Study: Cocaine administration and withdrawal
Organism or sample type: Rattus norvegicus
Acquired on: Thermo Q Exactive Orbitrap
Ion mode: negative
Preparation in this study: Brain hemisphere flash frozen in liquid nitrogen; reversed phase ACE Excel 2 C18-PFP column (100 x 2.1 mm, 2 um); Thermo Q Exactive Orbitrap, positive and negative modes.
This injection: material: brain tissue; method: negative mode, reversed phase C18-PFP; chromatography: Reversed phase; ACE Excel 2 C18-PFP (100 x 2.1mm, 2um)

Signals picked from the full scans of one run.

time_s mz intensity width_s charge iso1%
305 656.6 1.1e4 4 - -
305 205.1 1.0e4 3 - -
305 700.8 9.4e3 2 - -
305 494.3 9.1e3 2 - -
305 953.2 8.2e3 5 1 62
305 886.1 8.0e3 4 - -
305 466.3 7.6e3 2 - -
305 938.1 7.2e3 4 - -
305 526.3 6.6e3 6 - -
305 939.6 1.4e4 3 - -
305 633.3 1.3e4 4 - -
305 258.2 9.6e3 3 - -
305 518.3 9.0e3 3 - -
305 643.3 8.0e3 2 - -
305 375.3 7.6e3 5 - -
305 993.3 7.6e3 2 - -
305 621.2 6.3e3 5 - -
306 209.1 2.8e4 2 1 14
306 517.2 1.5e4 3 - -
306 479.3 1.4e4 3 - -
306 987.8 1.1e4 3 - -
306 339.3 1.1e4 7 - -
306 749.6 9.8e3 3 - -
306 245.2 1.5e4 2 1 19
306 382.3 1.5e4 3 - -
306 412.3 1.1e4 3 - -
306 356.6 8.5e3 6 - -
306 264.6 8.4e3 4 - -
306 129.0 7.4e3 7 - -
306 861.6 6.5e3 2 - -
306 430.3 1.7e4 2 - -
306 900.6 1.6e4 3 - -
306 325.2 1.5e4 3 1 35
306 951.2 1.4e4 3 - -
306 914.7 9.7e3 3 - -
306 784.9 9.0e3 3 - -
306 995.3 8.7e3 3 - -
306 959.0 7.6e3 4 - -
306 631.3 7.5e3 8 - -
306 994.2 7.0e3 3 - -
306 501.4 6.9e3 3 - -
306 502.6 6.5e3 2 - -
306 537.7 6.4e3 3 - -
306 906.2 6.3e3 5 - -
306 966.5 6.1e3 3 - -
307 315.3 3.8e4 2 - -
307 301.0 2.9e4 2 1 22
307 740.4 1.7e4 3 - -
307 463.2 1.7e4 2 - -
307 609.3 9.8e3 2 - -
307 421.3 7.5e3 3 - -
307 974.3 7.5e3 5 - -
307 973.5 6.8e3 3 - -
307 841.0 6.6e3 3 - -
307 329.2 4.8e4 2 - -
307 233.2 1.8e4 2 - -
307 335.3 1.3e4 2 - -
307 611.5 1.2e4 5 1 47
307 705.2 1.2e4 2 - -
307 703.2 1.0e4 3 - -
307 432.3 1.0e4 3 - -
307 808.7 6.9e3 3 - -
307 744.4 6.7e3 6 - -
307 831.2 6.0e3 3 - -
308 288.2 1.7e4 2 - -
308 902.5 1.7e4 4 1 24
308 810.3 1.2e4 2 - -
308 975.3 1.2e4 5 1 42
308 229.0 1.2e4 4 - -
308 401.2 1.2e4 8 - -
308 714.9 8.1e3 4 - -
308 873.2 7.1e3 3 - -
308 300.4 6.5e3 3 - -
308 984.8 6.3e3 4 - -
308 443.2 6.0e3 3 - -
308 498.4 2.7e4 2 1 38
308 337.2 2.6e4 2 - -
308 251.2 1.1e4 2 - -
308 715.2 8.8e3 4 - -
308 761.4 6.5e3 3 - -
308 776.4 6.2e3 8 - -
308 448.4 3.6e4 5 1 39
308 679.2 3.2e4 3 1 67
308 820.5 1.7e4 2 - -
308 701.2 1.5e4 3 - -
308 304.3 1.5e4 2 - -
308 904.2 1.2e4 2 - -
308 479.5 1.0e4 4 - -
308 563.3 1.0e4 5 - -
308 997.6 8.8e3 9 1 94
308 739.8 7.8e3 3 - -
308 754.9 7.6e3 2 - -
308 673.3 6.3e3 6 - -
309 235.2 2.3e4 5 - -
309 513.0 1.3e4 2 - -
309 157.1 1.3e4 2 - -
309 762.5 1.3e4 2 - -
309 408.4 1.3e4 2 - -
309 236.2 1.2e4 1 - -
309 416.3 8.6e3 2 - -
309 183.1 6.0e3 8 - -
309 319.3 5.1e4 6 - -
309 457.4 3.7e4 1 - -
309 937.3 1.6e4 2 - -
309 874.5 1.1e4 3 - -
309 475.4 9.8e3 3 - -
309 471.5 8.5e3 2 - -
309 507.3 8.5e3 8 - -
309 484.4 8.1e3 4 - -
309 732.4 7.9e3 2 - -
309 256.3 7.6e3 3 - -
309 506.2 7.6e3 6 - -
309 440.2 7.4e3 3 - -
310 402.2 2.6e4 2 - -
310 459.2 2.2e4 2 - -
310 475.1 2.2e4 3 - -
310 381.3 2.1e4 2 - -
310 741.3 1.7e4 3 - -
310 490.3 1.7e4 1 - -
310 305.2 1.4e4 2 - -
310 509.2 1.4e4 1 - -
310 581.1 1.2e4 1 - -
310 518.5 1.2e4 3 - -
310 473.3 1.2e4 2 - -
310 810.7 1.2e4 4 - -
310 245.2 1.1e4 3 - -
310 719.5 1.1e4 2 - -
310 554.0 1.1e4 3 - -
310 580.4 1.0e4 3 - -
310 161.0 9.7e3 3 - -
310 943.8 9.3e3 4 - -
310 790.9 8.7e3 3 - -
310 619.9 8.5e3 4 - -
310 761.9 8.4e3 6 - -
310 560.3 8.4e3 2 - -
310 530.4 8.3e3 1 - -
310 781.1 8.2e3 4 1 68
310 849.7 8.1e3 1 - -
310 955.5 8.0e3 1 - -
310 544.9 7.0e3 4 - -
310 855.6 6.6e3 5 - -
310 446.4 3.4e4 6 - -
310 914.7 3.3e4 1 - -
310 975.0 2.3e4 2 - -
310 447.3 1.9e4 5 - -
310 728.3 1.7e4 3 - -
310 362.3 1.5e4 3 - -
310 639.4 1.1e4 5 1 56
310 543.3 9.0e3 3 - -
310 795.1 8.6e3 1 - -
310 802.4 8.6e3 5 - -
310 698.4 7.9e3 7 - -
310 625.3 7.0e3 3 - -
310 482.5 6.9e3 4 - -
310 367.3 6.6e3 11 - -
310 721.2 6.5e3 3 - -
310 465.3 6.4e3 6 - -
310 172.2 6.2e3 1 - -
310 613.4 6.1e3 16 - -
310 944.7 3.9e4 2 - -
310 203.2 3.1e4 1 - -
310 787.1 7.5e3 6 - -
310 289.2 7.0e3 8 - -
310 669.4 6.8e3 2 - -
310 646.5 6.7e3 3 - -
310 280.4 6.7e3 4 - -
310 623.5 6.5e3 2 - -
310 748.2 6.4e3 3 - -
311 705.3 2.9e4 2 - -
311 427.6 2.5e4 2 - -
311 902.1 2.5e4 3 1 86
311 384.3 1.9e4 3 - -
311 863.0 1.5e4 4 - -
311 363.1 1.2e4 3 - -
311 727.1 1.2e4 4 - -
311 816.8 8.4e3 5 - -
311 743.3 8.1e3 4 - -
311 688.8 6.7e3 5 - -
311 377.2 6.7e3 6 - -
311 364.3 6.3e3 3 - -
311 907.6 4.1e4 1 - -
311 291.3 2.4e4 2 - -
311 417.2 1.2e4 3 - -
311 671.5 1.1e4 3 - -
311 951.2 1.1e4 2 - -
311 751.6 9.8e3 2 - -
311 428.3 9.5e3 2 - -
311 977.6 9.5e3 8 - -
311 650.4 9.0e3 3 - -
311 765.5 8.6e3 7 - -
311 798.1 7.4e3 4 - -
311 771.9 6.4e3 2 - -
311 856.5 2.1e4 1 - -
311 370.3 2.1e4 2 - -
311 433.3 1.4e4 3 - -
311 343.3 1.4e4 2 - -
311 320.3 1.2e4 5 - -
311 674.7 8.0e3 2 - -
311 551.4 7.4e3 3 - -
311 718.4 7.3e3 2 - -
